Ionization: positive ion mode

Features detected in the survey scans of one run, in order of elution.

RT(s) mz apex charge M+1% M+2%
881 145.957 1.8e1 - - -
881 507.487 1.4e1 - - -
881 540.203 2.9e1 - - -
881 483.276 2.3e1 - - -
882 245.891 2.5e1 - - -
882 223.997 2.5e1 - - -
882 634.632 2.0e1 - - -
882 618.604 1.4e1 - - -
882 596.607 1.3e1 - - -
882 537.522 1.1e1 - - -
882 408.375 1.0e1 - - -
882 731.452 2.0e1 - - -
882 290.615 1.9e1 - - -
882 449.263 1.8e1 - - -
882 142.997 1.8e1 - - -
882 782.573 1.5e1 - - -
883 312.264 1.5e1 - - -
883 100.015 2.0e1 - - -
883 608.611 1.8e1 - - -
883 506.479 1.7e1 - - -
883 117.964 1.2e1 - - -
883 562.549 1.1e1 - - -
884 448.262 4.2e1 - - -
884 641.116 1.3e1 - - -
884 584.498 1.0e1 - - -
884 182.968 4.7e1 - - -
884 165.993 2.6e1 - - -
884 314.283 1.9e1 - - -
884 592.604 1.8e1 - - -
884 101.511 1.4e1 - - -
884 526.538 9.1e0 - - -
885 540.192 2.4e1 - - -
885 302.980 2.2e1 - - -
885 494.476 2.0e1 - - -
885 564.549 2.0e1 - - -
885 270.608 1.1e1 - - -
885 536.188 1.0e1 - - -
885 223.993 3.3e1 - - -
885 783.585 1.3e1 - - -
885 591.579 1.2e1 - - -
886 485.296 1.8e1 - - -
886 449.262 1.4e1 - - -
887 286.910 2.0e1 - - -
887 290.611 1.8e1 - - -
887 452.429 1.8e1 - - -
887 563.524 1.1e1 - - -
887 788.613 9.1e0 - - -
887 433.249 1.2e1 - - -
887 582.600 1.1e1 - - -
888 467.280 2.4e1 - - -
888 141.962 2.1e1 - - -
888 113.965 1.8e1 - - -
888 548.523 1.6e1 - - -
888 649.657 9.3e0 - - -
888 438.400 9.1e0 - - -
888 510.513 2.0e1 1 40 -
888 552.541 1.9e1 - - -
888 606.605 1.8e1 - - -
888 726.479 1.2e1 - - -
889 494.481 1.3e1 - - -
889 644.628 1.0e1 - - -
889 626.573 9.9e0 - - -
889 524.518 2.4e1 - - -
890 532.504 1.5e1 - - -
890 634.648 1.9e1 - - -
890 554.561 1.8e1 - - -
890 550.532 1.7e1 - - -
890 117.962 1.5e1 - - -
890 182.191 1.2e1 - - -
891 182.967 4.3e1 - - -
891 113.018 4.2e1 - - -
891 568.582 1.5e1 - - -
891 674.660 1.2e1 - - -
891 291.611 1.2e1 - - -
892 158.970 2.3e1 - - -
892 282.284 2.9e1 - - -
892 522.506 2.2e1 - - -
892 480.461 2.1e1 - - -
892 594.604 1.6e1 1 55 -
892 290.618 1.2e1 - - -
892 478.445 1.1e1 - - -
893 448.257 2.9e1 - - -
893 494.474 2.0e1 - - -
893 604.581 1.8e1 - - -
893 582.593 1.4e1 - - -
893 146.988 1.3e1 - - -
893 623.644 1.2e1 - - -
893 467.285 2.8e1 - - -
893 537.196 1.9e1 - - -
893 492.458 1.2e1 - - -
893 527.542 1.2e1 - - -
893 178.994 9.3e0 - - -
894 101.075 3.6e1 - - -
894 245.882 2.4e1 - - -
894 271.097 2.0e1 - - -
894 258.909 1.0e1 - - -
894 505.265 4.1e1 - - -
894 144.989 3.0e1 - - -
894 536.524 2.3e1 - - -
895 284.914 3.2e1 - - -
895 286.910 2.4e1 - - -
895 616.598 1.3e1 - - -
895 137.969 1.1e1 - - -
895 569.591 1.0e1 - - -
896 284.919 4.2e1 - - -
896 608.613 2.4e1 - - -
896 554.573 2.0e1 - - -
896 256.918 1.9e1 - - -
896 618.594 1.9e1 - - -
896 470.485 1.1e1 - - -
896 466.266 2.4e1 - - -
896 546.506 2.0e1 - - -
896 676.670 1.0e1 - - -
897 539.203 4.4e1 - - -
897 506.487 2.3e1 - - -
897 580.589 2.0e1 - - -
897 453.783 2.0e1 - - -
897 449.269 1.8e1 - - -
897 245.885 3.0e1 - - -
897 145.961 3.0e1 - - -
897 538.544 2.8e1 - - -
897 583.613 1.3e1 - - -
898 520.489 2.7e1 - - -
898 563.548 1.3e1 - - -
898 128.956 1.1e1 - - -
898 783.584 3.1e1 - - -
898 187.984 1.2e1 - - -
898 623.632 1.1e1 - - -
899 223.995 4.4e1 - - -
899 496.488 2.6e1 - - -
899 313.913 2.3e1 - - -
899 624.637 1.8e1 - - -
899 614.579 1.5e1 - - -
899 570.508 1.2e1 - - -
899 178.997 1.2e1 - - -
899 101.965 1.1e1 - - -
899 686.659 1.0e1 - - -
899 565.570 1.6e1 - - -
899 567.578 1.1e1 - - -
899 572.530 1.1e1 - - -
899 575.516 9.2e0 - - -
900 145.959 3.7e1 - - -
900 620.610 2.6e1 - - -
900 337.173 2.1e1 - - -
900 582.593 1.8e1 - - -
900 630.608 1.6e1 - - -
900 523.508 1.5e1 - - -
900 625.644 1.3e1 - - -
900 552.556 3.0e1 - - -
900 154.977 2.0e1 - - -
900 338.351 1.7e1 - - -
900 535.509 1.7e1 - - -
900 290.613 1.0e1 - - -
901 546.518 2.1e1 - - -
901 113.521 1.5e1 - - -
901 589.547 1.0e1 - - -
901 690.705 1.0e1 - - -
901 568.597 1.4e1 - - -
901 597.633 1.1e1 - - -
901 927.270 1.0e1 - - -
902 245.887 3.8e1 - - -
902 536.530 3.0e1 - - -
902 552.561 2.7e1 - - -
902 592.594 2.4e1 - - -
902 467.276 1.9e1 - - -
902 485.303 1.5e1 - - -
902 600.557 1.3e1 - - -
902 456.449 1.2e1 - - -
902 605.592 1.1e1 - - -
902 507.276 3.5e1 - - -
902 536.523 2.3e1 - - -
902 494.486 2.0e1 - - -
902 456.466 1.6e1 - - -
902 470.473 1.1e1 - - -
903 146.986 3.0e1 - - -
903 574.533 2.0e1 - - -
903 145.961 3.7e1 - - -
903 453.794 2.4e1 - - -
903 158.967 2.4e1 - - -
903 616.582 2.1e1 - - -
903 506.481 2.0e1 - - -
903 604.596 2.0e1 - - -
903 498.491 1.8e1 - - -
903 478.448 1.6e1 - - -
903 314.281 1.6e1 - - -
903 570.600 1.5e1 - - -
903 354.939 1.4e1 - - -
904 539.204 3.4e1 - - -
904 591.577 1.4e1 - - -
904 401.296 1.3e1 - - -
904 138.983 3.5e1 - - -
904 494.476 2.6e1 - - -
904 526.532 2.6e1 - - -
904 596.621 2.2e1 - - -
904 558.519 1.2e1 - - -
904 102.510 1.2e1 - - -
905 100.960 1.5e1 - - -
905 295.895 1.4e1 - - -
905 644.609 1.4e1 - - -
905 112.085 1.3e1 - - -
